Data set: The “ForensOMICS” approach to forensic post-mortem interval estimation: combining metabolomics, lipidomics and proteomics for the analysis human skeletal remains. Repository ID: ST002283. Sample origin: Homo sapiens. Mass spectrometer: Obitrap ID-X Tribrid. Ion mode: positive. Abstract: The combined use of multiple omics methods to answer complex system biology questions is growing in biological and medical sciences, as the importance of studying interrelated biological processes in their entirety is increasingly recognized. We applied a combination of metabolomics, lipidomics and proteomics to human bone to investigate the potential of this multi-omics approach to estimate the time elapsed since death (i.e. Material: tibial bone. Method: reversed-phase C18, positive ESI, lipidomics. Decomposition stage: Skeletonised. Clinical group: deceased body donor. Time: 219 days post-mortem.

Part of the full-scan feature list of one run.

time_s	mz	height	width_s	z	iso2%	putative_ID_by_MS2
36	510.4359	9.1e5	4	-	-
71	496.4207	9.0e5	13	-	-
72	422.3842	1.0e6	9	1	-
72	378.3582	9.8e5	9	1	-
73	510.4360	8.4e5	11	-	-
92	687.4315	1.0e6	6	2	-
92	709.4444	9.4e5	6	2	-
92	508.3253	9.1e5	6	3	-
92	753.4705	8.8e5	5	2	-
92	731.4578	8.8e5	7	2	-
93	665.4186	1.1e6	6	-	-
93	694.4210	8.6e5	6	1	-
95	562.3423	9.5e5	5	2	-
95	672.4082	9.0e5	7	2	-
96	606.3687	1.3e6	6	2	-
96	643.4052	1.3e6	6	2	-
96	628.3818	1.3e6	5	2	-
96	650.3949	1.2e6	6	2	-
96	584.3555	1.0e6	5	2	-
96	599.3792	1.0e6	5	2	-
96	621.3921	9.3e5	6	2	-
96	577.3661	9.3e5	5	2	-
98	564.3581	3.1e6	3	1	5
98	608.3844	2.4e6	5	1	6
98	652.4105	2.1e6	5	1	6	C28H62NO15+
99	476.3063	4.3e6	3	1	4
99	520.3322	4.0e6	3	1	4
99	432.2802	4.0e6	4	1	3	C18H42NO10+
99	388.2544	3.3e6	3	1	-
99	696.4366	1.1e6	6	1	-
99	437.2358	1.0e6	2	1	-
99	393.2100	9.0e5	2	-	-
104	579.3603	2.2e6	6	2	-
104	557.8490	1.5e6	6	-	-
104	623.3867	1.4e6	6	2	-
104	601.8751	1.2e6	7	1	-
104	645.3998	9.7e5	7	-	-
106	832.5032	8.3e6	3	1	11
106	788.4776	7.4e6	6	1	14
106	876.5287	7.3e6	2	1	12
106	920.5546	5.4e6	2	1	15
106	744.4518	5.3e6	6	1	13	C38H66NO13+
106	964.5810	4.5e6	2	1	18
106	513.3215	3.5e6	5	2	-
106	491.3088	3.5e6	6	2	-
106	535.3344	3.2e6	5	2	-
106	1008.6065	2.5e6	2	1	20
106	557.3472	2.5e6	6	1	-
106	653.4047	2.0e6	7	2	-
106	601.3737	1.8e6	6	1	-
106	675.4176	1.7e6	6	2	-
106	1052.6327	1.6e6	4	1	-
106	447.2827	1.5e6	6	2	-
106	697.4305	1.3e6	3	2	-
106	719.4424	9.6e5	4	2	-
106	1096.6591	9.6e5	4	1	-
106	834.6125	9.3e5	2	-	-
106	814.5735	8.9e5	3	-	-
106	1140.6853	8.4e5	3	-	-
106	469.2956	3.4e6	5	2	-
106	631.3915	2.9e6	7	1	-
108	700.4259	3.9e6	7	1	-
108	609.3783	2.8e6	8	2	-
108	631.8931	1.8e6	7	-	-
108	566.3554	8.3e5	10	-	-
109	657.4031	1.1e6	9	1	-
110	565.3523	3.4e6	9	2	-
110	543.3395	3.4e6	8	2	-
110	612.3732	2.2e6	7	1	-	C32H54NO10+
110	1112.6699	1.2e6	7	1	-
111	587.3654	3.0e6	9	2	-
111	656.3996	2.7e6	9	-	-	C34H58NO11+
111	844.3096	1.4e6	6	1	19
111	741.4776	9.6e5	6	-	-
113	521.3266	4.1e6	8	2	-
113	936.5658	7.4e6	5	1	19
113	980.5920	5.1e6	5	1	17
113	499.3139	3.5e6	8	2	-
113	1024.6180	3.3e6	7	1	19
113	1068.6438	1.9e6	4	1	-
113	568.3472	1.3e6	8	-	-	C30H50NO9+
113	683.4228	1.3e6	5	2	-
113	524.3213	1.0e6	7	1	-
113	748.4742	1.0e6	8	1	-
113	705.4362	8.9e5	5	2	-
114	892.5395	8.9e6	5	1	17
114	661.4102	1.6e6	7	2	-
114	850.5197	1.5e6	5	-	-
114	477.3006	1.4e6	8	2	-
116	804.4926	1.5e7	8	1	14
116	848.5135	1.2e7	5	1	-
116	760.4617	1.2e7	6	1	11
116	595.3706	3.4e6	7	2	-
116	617.3836	3.4e6	7	2	-
116	639.3968	2.6e6	7	2	-
116	755.5296	1.2e6	5	-	-
116	1172.7057	1.1e6	7	1	37
116	574.3609	9.8e5	7	-	-
116	857.5969	9.3e5	9	-	-
118	573.3575	2.7e6	6	2	-
118	1129.6839	9.4e5	6	1	-
119	716.4359	8.4e6	6	1	10
119	672.4100	6.8e6	4	1	11
119	1040.6283	4.2e6	4	1	22
119	1084.6544	2.8e6	5	1	22
119	551.3447	2.8e6	6	2	-
119	529.3317	1.8e6	6	2	-
119	1128.6801	1.7e6	6	-	-
119	732.4410	8.5e5	4	1	-
120	996.6025	4.6e6	5	1	20
120	710.4589	3.2e6	5	1	14
120	755.5192	2.9e6	5	1	10
120	826.4824	1.1e6	4	1	20
121	628.3835	3.6e6	5	1	8	C36H54NO8+
121	953.5795	2.5e6	7	-	-
122	952.5762	4.4e6	7	-	-
122	954.5828	8.8e5	7	-	-
123	584.3574	1.8e6	6	1	6	C34H50NO7+
123	908.5499	4.1e6	7	1	19
123	736.5324	1.9e6	6	1	-	C38H70N7O7+
124	784.5318	4.9e6	6	1	11
125	829.5896	1.9e6	6	1	-
126	864.5236	4.3e6	6	1	19
126	540.3315	1.4e6	5	1	-
126	810.5559	1.1e6	5	1	11
126	750.5475	8.9e6	5	1	12	C39H72N7O7+
126	820.4979	5.2e6	4	1	18
127	776.4719	4.6e6	5	1	14
127	795.6054	4.0e6	3	1	15
127	766.5305	1.5e6	5	1	12
127	772.5294	1.3e6	6	1	-	C39H71N7NaO7+
129	732.4460	2.9e6	6	1	15
129	556.4411	2.7e6	8	-	-
129	678.4777	1.9e6	5	1	14
129	722.5041	1.8e6	5	1	12
129	1190.7372	8.6e5	7	-	-
129	498.3998	8.4e5	5	1	-
132	448.2905	9.5e6	5	1	4
132	614.4829	5.0e6	5	1	6
132	403.2328	3.3e6	5	1	4
132	634.4518	2.3e6	5	1	-	C33H64NO10+
132	688.4199	2.1e6	5	1	10
132	590.4256	1.6e6	5	1	-
132	732.5457	1.3e6	10	-	-
132	644.3939	1.2e6	5	1	16
132	425.2148	1.2e6	5	1	-
132	776.5715	1.1e6	5	1	-
132	834.6133	1.0e6	9	1	-
132	557.4443	8.3e5	10	1	-
134	546.3994	8.5e5	6	1	-	C29H56NO8+
135	672.5249	1.9e6	7	1	10	C34H74NO11+
135	918.5139	3.0e6	7	1	13
135	878.5213	2.1e6	6	1	13
135	941.5898	1.2e6	6	1	16
136	895.5478	1.1e6	6	1	15
139	530.3472	8.3e6	5	1	6
139	508.1882	3.8e6	5	1	26
139	788.6083	3.4e6	2	1	-
139	702.5354	2.9e6	5	1	10
139	644.4935	2.6e6	5	1	11
139	600.4674	2.6e6	8	1	8
139	746.5616	2.2e6	4	1	12
139	730.5666	2.1e6	6	-	-
139	846.6492	1.7e6	6	1	-
139	485.2897	1.7e6	5	1	-
139	688.5195	1.5e6	9	1	-
139	790.5873	1.5e6	4	-	-
139	836.0863	1.2e6	3	1	-
139	502.3163	1.2e6	5	1	-
139	659.5128	1.1e6	5	1	-
139	371.1017	9.4e5	5	1	18
139	887.6077	9.2e5	3	2	-
139	857.5974	9.1e5	3	-	-
139	597.7505	9.0e5	5	3	-
139	865.5947	9.0e5	7	2	-
141	463.1308	1.5e6	5	-	-
144	821.5688	1.6e6	7	2	-
144	496.3398	1.1e6	6	1	-	LPC 16:0, C24H50NO7P [M+H]+
144	843.5817	1.1e6	8	2	-
144	904.6908	9.5e5	8	1	16
145	799.5560	2.2e6	6	1	-
145	539.0489	1.3e6	6	3	-
145	553.7244	1.1e6	6	3	-
145	568.3995	8.4e5	6	3	-
147	777.5428	3.2e6	7	1	4
147	800.0576	1.7e6	6	1	-
149	733.5171	7.0e6	5	2	-
149	768.4878	6.7e6	3	1	12	Monactin, C41H66O12 [M+NH4]+
149	711.5039	6.1e6	5	2	-
149	755.5300	5.5e6	5	2	-
149	778.0447	2.8e6	7	-	-
149	814.0730	1.7e6	2	-	-
149	571.4597	1.1e6	13	-	-
149	496.4205	1.1e6	3	-	-
149	510.4360	9.9e5	2	1	-
149	466.4098	8.6e5	3	1	-
149	524.3739	8.6e5	8	-	-
152	689.4908	4.8e6	9	2	-
154	667.4780	5.3e6	7	2	-
156	513.4193	8.4e5	6	1	-
157	782.5035	1.6e7	4	1	14	Dinactin, C42H68O12 [M+NH4]+
157	582.2064	8.6e6	3	1	33
157	645.4649	8.0e6	6	2	-
157	623.4516	7.8e6	5	2	-
157	554.1751	3.8e6	5	1	34
157	371.1016	3.8e6	5	1	17
157	537.1488	9.7e5	4	1	28
158	546.3995	3.4e6	6	1	3
159	601.4387	5.0e6	7	2	-
159	518.3683	1.7e6	5	1	8	C27H52NO8+
159	651.4548	9.4e5	6	1	-
161	360.3109	1.1e7	6	1	3
161	579.4257	4.5e6	7	2	-
161	621.7696	8.9e5	9	1	-
162	501.4204	9.7e5	6	-	-
162	1140.8167	8.7e5	5	1	27
163	557.4128	4.8e6	7	2	-
163	1052.7643	1.5e6	7	1	-
163	1096.7908	1.5e6	5	1	21
163	607.0944	1.2e6	7	3	-
163	901.6236	1.1e6	8	2	-
163	622.1041	9.8e5	9	-	-
163	474.3941	9.6e5	6	1	-
163	923.6367	8.7e5	6	-	-
164	414.3580	2.9e6	5	1	4	C24H48NO4+
164	592.4188	1.7e6	7	3	-
164	879.6102	1.7e6	8	2	-
164	549.4984	8.6e5	8	-	-
165	535.3997	4.1e6	7	2	-
165	578.0778	1.7e6	7	-	-
166	578.4128	9.4e5	7	-	-
168	796.5193	1.4e7	6	1	13	Trinactin, C43H70O12 [M+NH4]+
168	835.5844	3.9e6	5	2	-
168	513.3867	3.8e6	6	2	-
168	857.5974	2.5e6	7	2	-
168	563.0680	2.2e6	5	3	-
168	1008.7384	1.9e6	5	1	20
168	408.3639	1.7e6	3	1	-
168	467.4358	1.7e6	4	1	-	C32H55N2+
168	577.7434	1.6e6	8	1	-
168	527.4349	1.4e6	8	1	-
168	422.3842	1.3e6	7	-	-
168	540.4465	1.2e6	5	1	-
168	452.3946	1.2e6	5	1	-
168	466.4100	1.1e6	3	1	-
168	543.4879	1.0e6	5	1	-
168	378.3582	9.5e5	8	1	-
168	510.4361	9.4e5	4	1	-
168	584.4724	8.7e5	9	1	-
169	813.5715	4.6e6	5	2	-
169	548.3927	2.5e6	7	3	-
169	491.3740	2.4e6	6	2	-
169	964.7122	1.4e6	5	1	24
169	563.7368	1.1e6	6	-	-
169	561.4982	8.7e5	16	-	-	C35H65N2O3+
169	791.5584	4.2e6	8	2	-
171	920.6858	1.1e6	6	-	-
172	533.7174	1.5e6	7	3	-
172	519.0420	9.7e5	6	-	-
173	769.5457	6.5e6	8	2	-
173	519.3765	1.1e6	5	-	-
173	469.3607	1.1e6	6	2	-
177	725.5199	1.2e7	5	2	-
177	747.5328	6.9e6	7	2	-
177	810.5348	5.5e6	6	1	13	C44H76NO12+
177	431.3842	2.1e6	4	1	-
177	832.6341	2.1e6	4	1	-
177	876.6599	1.3e6	7	1	-
178	703.5067	1.2e7	7	2	-
180	628.1939	6.8e6	6	1	40
180	656.2255	6.3e6	6	1	44
180	519.4879	1.6e6	6	1	6
180	788.6081	1.5e6	7	1	-
180	705.0114	1.3e6	7	-	-
180	371.1016	1.2e6	5	1	20
182	681.4936	1.1e7	7	2	-
182	1128.6623	3.9e6	6	1	20	valinomycin, C54H90N6O18 [M+NH4]+
184	659.4807	1.1e7	7	2	-
184	744.5822	1.3e6	7	1	-
185	431.3843	2.4e6	5	1	6
185	824.5502	1.7e6	4	1	-	C45H78NO12+
187	637.4675	1.3e7	7	2	-
187	545.5036	8.2e6	7	1	6
189	615.4545	1.3e7	6	2	-
189	700.5561	1.2e6	5	1	-
189	1168.8481	1.7e6	6	1	24
189	682.5472	1.2e6	5	1	-
191	593.4414	8.9e6	8	2	-
194	571.4281	1.1e7	7	2	-
194	963.5934	1.8e6	7	1	29
194	594.9461	8.8e5	7	-	-
195	708.5623	1.3e6	6	1	-
195	1008.6509	1.3e6	6	1	24
195	1124.8216	2.2e6	7	1	24
197	549.4152	9.0e6	4	2	-
197	533.5035	6.7e6	5	1	7
197	696.5622	4.8e6	3	1	13
197	1080.7956	2.7e6	4	1	25
197	651.5047	2.1e6	4	1	9
197	411.3259	1.0e6	5	1	-	C28H43O2+
197	422.3841	1.0e6	6	1	-
197	668.5311	9.8e5	6	1	10	C36H70N5O6+
197	615.4859	9.6e5	6	-	-
198	1036.7693	1.9e6	6	1	20
201	527.4021	4.0e6	9	2	-
201	559.5187	1.6e6	10	1	8
204	505.3896	4.8e6	6	2	-
204	722.5780	2.8e6	8	1	14
204	677.5200	1.6e6	7	1	10
204	694.5467	1.1e6	8	-	-
204	992.7433	1.7e6	7	1	-
207	948.7174	2.6e6	5	1	18
207	710.5779	2.5e6	6	1	9
207	483.3763	2.3e6	6	2	-
207	665.5204	1.1e6	6	1	10	C37H69N4O6+
212	730.2439	5.4e6	5	1	49
212	702.2125	7.8e6	6	1	47
212	736.5936	4.1e6	6	1	10
212	904.6911	2.8e6	7	1	13
212	691.5357	1.5e6	6	1	10
212	708.5622	1.4e6	6	1	-
214	446.3628	1.2e6	16	1	-	C28H48NO3+
215	860.6649	2.9e6	5	1	14
220	816.6390	2.1e6	6	1	-	C42H90NO13+
223	772.6131	1.5e6	6	1	10
223	935.6417	1.0e6	8	-	-
225	962.6696	2.0e6	6	1	20
225	934.6382	1.5e6	8	-	-
229	371.3159	1.9e6	5	1	-
229	728.5874	1.4e6	7	1	13
229	416.3736	1.4e6	6	1	-
229	388.3942	1.2e6	5	1	-
232	592.4598	3.6e6	6	1	6	C32H66NO6S+
232	687.5023	8.7e5	5	-	-
234	710.5779	6.3e6	4	1	12
234	665.5204	3.5e6	5	1	-
234	682.5467	2.5e6	6	1	-
234	684.5600	1.4e6	6	1	-
234	510.3699	1.3e6	7	1	-	C29H52NO4P [M+H]+
237	736.5937	1.1e6	5	1	-
237	1036.6822	3.5e6	6	1	25
237	991.6248	3.2e6	5	1	24
237	1013.6066	3.0e6	6	1	19
237	636.4859	9.0e5	5	-	-	C34H70NO7S+
239	1062.6982	1.1e6	5	1	27
239	1039.6237	8.4e5	6	-	-
241	561.5346	2.2e6	8	-	-
241	534.3701	9.9e5	6	1	-
243	701.5178	2.0e6	6	-	-
243	640.5351	1.0e6	6	1	-
245	724.5937	2.6e7	6	1	11
245	679.5359	9.3e6	6	1	11
245	696.5624	6.8e6	6	1	12	C38H74N5O6+
245	752.6210	1.2e6	8	1	-
247	504.3602	7.3e6	5	1	5
247	476.3288	1.3e6	5	1	-
247	459.3025	1.2e6	5	1	-
247	750.6092	4.7e6	7	1	-
247	722.5782	2.1e6	7	1	-
247	705.5517	1.7e6	7	1	12
247	576.4649	1.4e6	6	1	10
249	977.6991	9.6e5	7	1	22
249	596.5089	9.1e5	6	1	-
252	620.4908	3.3e6	7	1	9	C34H70NO6S+
253	991.6246	9.4e5	7	1	30
256	738.6093	1.8e7	3	1	12
256	776.2310	8.1e6	4	1	56
256	804.2621	6.3e6	3	1	59
256	693.5515	5.4e6	5	1	11	C39H73N4O6+
256	710.5781	5.2e6	5	1	11
256	813.5712	1.5e6	3	-	-
256	715.5335	1.3e6	3	1	-
256	378.3580	1.0e6	2	-	-
260	736.5938	2.4e6	8	1	-
261	764.6250	5.3e6	7	1	15
261	719.5674	1.6e6	8	1	14
261	422.3841	8.5e5	7	-	-
261	622.5396	8.4e5	7	-	-
272	360.3237	1.0e6	5	1	-
273	675.6754	1.4e6	5	1	11	C44H87N2O2+
284	474.4302	9.0e5	8	1	-	C31H56NO2+
288	548.5031	1.3e6	6	1	7
291	550.4613	1.0e6	7	1	-	C37H60NO2+
295	764.6247	1.1e6	5	1	12
309	779.6436	2.2e6	7	1	6
309	752.6237	1.6e6	6	1	15
309	750.6090	1.8e6	9	-	-
311	733.5829	1.2e6	9	1	14
311	778.6403	4.6e6	9	-	-
311	751.6122	9.3e5	9	-	-
313	850.2490	5.1e6	6	1	66
313	880.2792	2.8e6	5	-	-
314	1005.7304	8.4e5	6	1	26
315	878.2801	3.7e6	6	1	-
315	881.2793	1.3e6	5	-	-
316	422.3842	9.0e5	21	1	-
316	675.5425	1.8e6	6	1	9	SM 32:1;O2, C37H75N2O6P [M+H]+
322	766.6390	2.2e6	7	1	13
325	747.5985	1.7e6	8	1	11
325	701.5583	1.0e6	7	1	-	SM 34:2;O2, C39H77N2O6P [M+H]+
